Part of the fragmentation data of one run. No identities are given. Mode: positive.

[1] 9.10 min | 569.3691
MAIN PEAKS (>20%): m/z 123.0937, 124.0916, 128.9471, 147.0432, 158.0919, 158.9695, 198.0930, 203.1475, 211.1248, 226.9555, 241.1922, 262.8723, 299.9496, 318.0851, 325.8669, 370.0550, 371.2122, 469.3415, 498.2845, 521.4686, 542.2143, 549.4310, 566.4312, 567.3441, 567.4237, 567.4522, 567.5058, 567.7002

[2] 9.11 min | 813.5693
MAIN PEAKS (>20%): m/z 97.1268, 128.0424, 132.9877, 136.1090, 158.9590, 177.0786, 199.0859, 200.9408, 226.9529, 326.2335, 360.8135, 409.1634, 409.2520, 437.2804, 550.3457, 554.3638, 556.4558, 578.3389, 713.9406, 742.7515, 810.7812, 811.5219, 813.5610
OTHER PEAKS (<20%): m/z 135.0083, 320.8670, 526.3157, 528.7751, 645.7463

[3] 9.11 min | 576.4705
MAIN PEAKS (>20%): m/z 62.0553, 105.0000, 106.0045, 106.9993, 111.1201, 121.0727, 125.1470, 136.1113, 149.0970, 167.1804, 183.0798, 197.9754, 226.9524, 239.0641, 242.9635, 251.0429, 341.2088, 372.4518, 447.2550, 498.4089, 545.3286, 573.3834, 573.5240, 574.4047, 574.5619
OTHER PEAKS (<20%): m/z 147.0432, 177.0601, 266.9800

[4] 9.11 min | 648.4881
MAIN PEAKS (>20%): m/z 53.8995, 118.0845, 119.0641, 120.0805, 122.0954, 154.0614, 184.8697, 217.1261, 226.9561, 234.0773, 240.9641, 242.9624, 245.1217, 258.1495, 276.1734, 287.1460, 319.1992, 323.1564, 332.0760, 350.1508, 379.2777, 467.8035, 497.2809, 525.8272, 603.4116, 605.3634, 605.4351, 628.4352

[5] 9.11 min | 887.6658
MAIN PEAKS (>20%): m/z 226.9533, 553.3903, 664.4185, 775.5299, 887.6542
OTHER PEAKS (<20%): m/z 158.9644, 185.1214, 226.1971, 230.9212, 252.8816, 265.9607, 268.9754, 313.1826, 322.1982, 339.0835, 369.8291, 469.2251, 480.8899, 490.8573, 491.2896, 534.2584, 554.3854, 555.3889, 636.4838, 654.3832, 663.4146, 664.5081, 776.5278

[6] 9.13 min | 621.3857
MAIN PEAKS (>20%): m/z 94.0638, 311.2953, 313.1817, 314.1801, 315.1734, 553.3961, 554.3836
OTHER PEAKS (<20%): m/z 105.0027, 122.0997, 197.9780, 213.0085, 216.9217, 227.2008, 250.0314, 305.0169, 316.1814, 346.2120, 383.2646, 400.8079, 417.1569, 446.2659, 476.8345, 553.2812, 559.4923, 577.3480, 611.2307, 619.3123, 619.4155

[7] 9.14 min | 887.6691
MAIN PEAKS (>20%): m/z 129.9962, 144.0799, 148.1166, 175.1345, 184.8938, 219.0757, 224.0408, 224.1719, 226.9476, 258.1434, 279.0985, 284.2019, 313.1791, 318.8946, 415.2282, 429.3423, 512.8322, 533.8945, 553.4032, 663.4017, 719.4920, 740.8372, 775.5471, 776.5365, 786.5330, 792.6962, 885.6245, 887.6583

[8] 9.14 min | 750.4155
MAIN PEAKS (>20%): m/z 693.3517, 709.3809, 710.3897, 711.3792, 712.3702, 713.3824
OTHER PEAKS (<20%): m/z 78.0635, 103.0882, 189.0796, 233.1006, 262.0691, 287.0172, 291.1762, 293.1391, 350.4131, 387.2203, 395.6605, 398.9254, 506.3669, 590.4098, 594.5762, 621.8062, 631.4017, 632.4775, 649.4254, 688.0984, 688.5057, 748.5400

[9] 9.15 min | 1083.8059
MAIN PEAKS (>20%): m/z 313.1801, 314.1784, 553.3884, 554.3849
OTHER PEAKS (<20%): m/z 158.9626, 197.0995, 218.9460, 226.9509, 227.9664, 240.1513, 242.9259, 263.1970, 295.2864, 343.0012, 365.1168, 398.0672, 417.1284, 438.3047, 463.8509, 487.4013, 555.3890, 556.3867, 565.4066, 589.8005, 733.4825, 820.0327, 854.1672, 1022.7026

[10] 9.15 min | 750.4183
MAIN PEAKS (>20%): m/z 709.3793, 710.3818, 711.3761
OTHER PEAKS (<20%): m/z 134.9988, 223.0855, 244.1870, 244.9340, 279.0914, 311.1127, 312.2899, 347.1421, 380.0490, 387.1981, 475.2942, 484.4267, 546.6905, 548.2832, 575.3936, 655.3145, 672.8448, 680.3049, 685.4174, 693.3425, 694.3599, 695.3209, 710.8215, 713.3529, 737.7037

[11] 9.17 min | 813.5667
MAIN PEAKS (>20%): m/z 155.0511, 188.9511, 195.0597, 283.1127, 674.7106, 696.4726, 813.5557
OTHER PEAKS (<20%): m/z 118.0542, 129.9911, 148.1167, 158.9647, 164.9081, 194.1906, 225.8470, 268.8434, 293.1837, 302.2635, 319.8837, 348.8354, 391.2786, 411.8045, 418.1904, 552.6545, 584.3710, 633.3943, 641.4443, 707.8855, 811.5860

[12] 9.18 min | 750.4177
MAIN PEAKS (>20%): m/z 117.0874, 236.9300, 305.2293, 309.1572, 331.0466, 352.2264, 460.3046, 546.8865, 560.0155, 567.3397, 595.0572, 693.3531, 695.3516, 709.2842, 709.3808, 710.3939, 711.3788, 712.3763, 712.3911, 712.4053, 748.5364
OTHER PEAKS (<20%): m/z 67.9871, 227.1980, 252.1668, 471.0332, 656.3957, 679.4648, 694.4046

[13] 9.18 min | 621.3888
MAIN PEAKS (>20%): m/z 90.9779, 129.9843, 131.0485, 132.9923, 179.9158, 184.8913, 190.8766, 200.0165, 240.9727, 249.0192, 264.2099, 284.1249, 284.2625, 309.1327, 313.1787, 320.3645, 327.8099, 393.8378, 499.3913, 506.3673, 552.4113, 553.4222, 577.4775, 588.3326, 602.3279, 619.3839, 619.4268, 619.7191

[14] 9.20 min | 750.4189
MAIN PEAKS (>20%): m/z 197.9670, 213.0727, 236.9792, 245.0871, 249.9877, 272.9349, 282.8315, 292.0807, 313.1808, 409.1554, 423.1873, 449.1555, 490.2138, 594.1548, 596.7482, 620.6958, 658.2381, 693.3264, 693.3616, 694.3561, 695.3469, 709.3742, 710.3820, 711.3780, 712.3303, 712.3910, 713.4201, 746.4719

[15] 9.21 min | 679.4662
MAIN PEAKS (>20%): m/z 106.9513, 335.2244, 420.3220, 439.2016, 559.4789, 677.5098, 679.4611
OTHER PEAKS (<20%): m/z 155.0586, 161.0031, 186.1411, 215.0674, 306.8101, 308.8914, 342.6737, 384.1579, 399.1486, 426.3170, 511.2656, 512.2426, 513.2612, 532.9390, 535.5704, 569.4706, 575.3562, 613.3738, 614.2713, 676.9409, 677.4629

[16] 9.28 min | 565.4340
MAIN PEAKS (>20%): m/z 158.9290, 192.0665, 214.9245, 216.9074, 288.0336, 288.8854, 307.3369, 350.8237, 363.3512, 378.1083, 396.8498, 413.7621, 413.8107, 440.8844, 442.7964, 452.2783, 453.3074, 455.3183, 465.7785, 469.3462, 474.3006, 476.5616, 481.3443, 519.3214, 521.3008, 526.3344, 563.3800, 563.4313

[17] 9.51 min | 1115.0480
MAIN PEAKS (>20%): m/z 194.0361, 195.0365, 196.0322
OTHER PEAKS (<20%): m/z 130.0498, 146.9994, 148.9727, 149.0164, 150.9933, 162.9938, 166.0213, 167.0050, 176.0203, 191.9280, 197.0304, 202.0152, 204.0415, 211.9985, 499.3144, 572.8747, 819.5016, 821.4969, 836.9427, 869.5974, 887.4661, 897.5624, 914.9559, 974.5767, 1093.2554

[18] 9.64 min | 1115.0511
MAIN PEAKS (>20%): m/z 194.0365, 196.0334
OTHER PEAKS (<20%): m/z 98.0548, 110.0568, 112.0851, 112.1463, 158.9764, 160.9600, 176.0239, 192.0166, 195.0408, 196.1619, 197.0382, 202.0114, 250.1763, 265.1229, 311.3059, 509.9114, 799.5026, 809.0814, 824.8448, 868.9125, 923.5143, 925.4750, 936.8870, 943.9794, 1006.7579

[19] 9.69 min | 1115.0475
MAIN PEAKS (>20%): m/z 107.9599, 192.0219, 194.0349, 195.0343, 196.0323, 204.0189, 268.1254, 301.1428, 619.2919, 849.5483, 913.6083
OTHER PEAKS (<20%): m/z 165.9701, 176.0045, 176.0230, 195.0649, 259.0617, 328.3356, 699.5632, 766.5714, 776.6889, 839.5766, 881.3878, 885.3570, 889.5549, 893.5782, 901.5206, 908.5740, 1046.2716

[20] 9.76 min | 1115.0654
MAIN PEAKS (>20%): m/z 194.0343, 196.0309
OTHER PEAKS (<20%): m/z 144.8645, 149.0127, 176.0205, 181.9663, 192.0109, 195.0414, 333.8549, 593.9014, 616.3733, 737.6115, 754.6932, 794.3104, 814.6665, 834.4578, 862.2071, 905.7808, 909.1743, 923.0598, 929.5717, 938.3914, 940.7646, 944.9816, 955.5035, 962.7153, 1040.7877, 1103.4540

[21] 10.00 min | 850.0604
MAIN PEAKS (>20%): m/z 173.9878, 375.2219, 559.0918, 563.9543, 633.2480, 647.7749, 675.9922, 740.0676, 760.9282, 808.0085, 809.0012
OTHER PEAKS (<20%): m/z 677.0793, 692.1187, 811.3409

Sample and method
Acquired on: maXis
Run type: standard
Dose: 10 µM
Extract: methanol
Title: NIH Pharmacologically Active Library
